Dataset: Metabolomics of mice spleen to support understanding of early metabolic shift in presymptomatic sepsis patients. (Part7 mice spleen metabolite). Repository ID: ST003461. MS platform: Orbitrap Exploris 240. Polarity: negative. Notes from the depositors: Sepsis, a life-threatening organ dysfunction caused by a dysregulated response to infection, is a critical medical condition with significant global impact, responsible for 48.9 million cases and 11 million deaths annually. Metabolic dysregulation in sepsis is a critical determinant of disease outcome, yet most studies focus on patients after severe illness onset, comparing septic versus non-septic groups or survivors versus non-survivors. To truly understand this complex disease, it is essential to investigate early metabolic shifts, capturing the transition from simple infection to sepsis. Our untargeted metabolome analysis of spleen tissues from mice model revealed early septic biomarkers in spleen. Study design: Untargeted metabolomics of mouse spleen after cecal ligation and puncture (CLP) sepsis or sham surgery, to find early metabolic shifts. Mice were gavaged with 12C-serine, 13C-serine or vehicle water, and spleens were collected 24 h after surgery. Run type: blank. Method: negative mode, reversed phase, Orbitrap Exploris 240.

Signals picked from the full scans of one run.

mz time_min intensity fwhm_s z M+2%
102.934 7.31 5.5e4 6 - -
155.071 7.31 4.8e4 3 - -
255.070 7.32 4.8e4 3 - -
103.977 7.32 2.8e4 21 - -
112.991 7.32 2.6e4 7 - -
362.031 7.33 5.3e4 3 - -
327.994 7.33 5.0e4 3 - -
340.019 7.33 3.8e4 3 - -
386.860 7.33 2.9e4 61 - -
446.832 7.33 2.2e4 7 - -
271.166 7.34 4.5e4 3 - -
552.724 7.34 2.4e4 19 - -
129.056 7.34 2.3e4 43 - -
145.087 7.35 3.8e4 3 - -
167.108 7.35 3.6e4 3 - -
158.939 7.35 2.7e4 7 - -
146.935 7.36 2.2e4 16 - -
415.954 7.37 3.5e4 4 - -
112.980 7.37 3.0e4 21 - -
371.255 7.39 6.9e4 3 - -
171.066 7.40 3.0e4 32 - -
205.035 7.40 2.5e4 25 - -
243.124 7.40 2.3e4 10 - -
225.025 7.41 7.5e4 3 - -
357.966 7.41 5.1e4 3 - -
377.930 7.41 5.1e4 3 - -
185.082 7.42 8.4e4 4 - -
271.119 7.42 2.6e4 5 - -
231.160 7.43 2.6e4 9 - -
273.134 7.43 2.4e4 5 - -
210.077 7.44 7.9e4 3 - -
251.129 7.44 3.3e4 3 - -
530.792 7.45 4.0e4 25 - -
313.112 7.45 3.8e4 3 - -
299.027 7.46 9.7e4 5 - -
152.035 7.47 4.7e4 2 - -
267.160 7.47 4.1e4 3 - -
403.197 7.47 3.3e4 4 - -
102.934 7.48 4.7e4 13 - -
475.780 7.48 2.2e4 16 - -
131.071 7.50 2.3e4 31 - -
253.144 7.50 2.2e4 8 - -
168.103 7.52 6.1e4 3 - -
532.790 7.52 2.6e4 13 - -
185.118 7.54 8.4e4 3 - -
269.085 7.54 6.5e4 3 - -
294.065 7.55 6.5e4 4 - -
283.155 7.55 2.8e4 7 - -
130.984 7.55 2.7e4 25 - -
822.726 7.55 2.2e4 5 - -
384.861 7.56 7.8e4 100 - -
69.999 7.56 2.3e4 19 - -
410.864 7.56 2.3e4 11 - -
259.919 7.57 2.2e4 14 - -
417.213 7.58 8.5e4 4 - -
287.150 7.58 6.6e4 3 - -
346.864 7.58 2.5e4 40 - -
505.801 7.58 2.3e4 24 - -
152.035 7.60 8.5e4 3 - -
536.084 7.60 5.3e4 3 - -
114.949 7.60 2.5e4 22 - -
266.919 7.60 2.4e4 11 - -
159.103 7.61 3.7e4 5 - -
452.849 7.62 2.7e4 31 - -
690.694 7.62 2.6e4 29 - -
224.909 7.62 2.5e4 17 - -
744.784 7.62 2.4e4 17 - -
530.866 7.63 7.0e4 73 - -
598.854 7.63 6.0e4 24 - -
251.096 7.63 4.4e4 3 - -
271.155 7.63 2.5e4 3 - -
588.898 7.63 2.3e4 24 - -
644.848 7.63 2.2e4 8 - -
221.082 7.64 8.9e4 3 - -
399.977 7.64 5.3e4 11 - -
239.129 7.64 3.5e4 7 - -
389.948 7.64 2.6e4 10 - -
539.825 7.64 2.6e4 21 - -
480.774 7.64 2.3e4 29 - -
410.812 7.64 2.2e4 15 - -
325.166 7.66 3.4e4 3 - -
241.145 7.67 3.5e4 6 - -
413.191 7.68 6.8e4 3 - -
556.817 7.68 3.0e4 32 - -
678.797 7.68 2.9e4 20 - -
174.926 7.68 2.7e4 17 - -
532.867 7.68 2.4e4 12 - -
171.947 7.70 4.5e4 9 - -
385.163 7.70 3.6e4 9 - -
241.914 7.70 3.2e4 13 - -
284.878 7.70 3.0e4 31 - -
174.951 7.70 2.7e4 7 - -
398.887 7.70 2.6e4 23 - -
373.045 7.70 2.5e4 5 - -
325.148 7.70 2.5e4 6 - -
476.831 7.71 5.3e4 73 - -
442.167 7.71 4.3e4 14 - -
163.978 7.71 2.3e4 14 - -
184.890 7.71 2.2e4 7 - -
433.104 7.72 6.2e4 3 - -
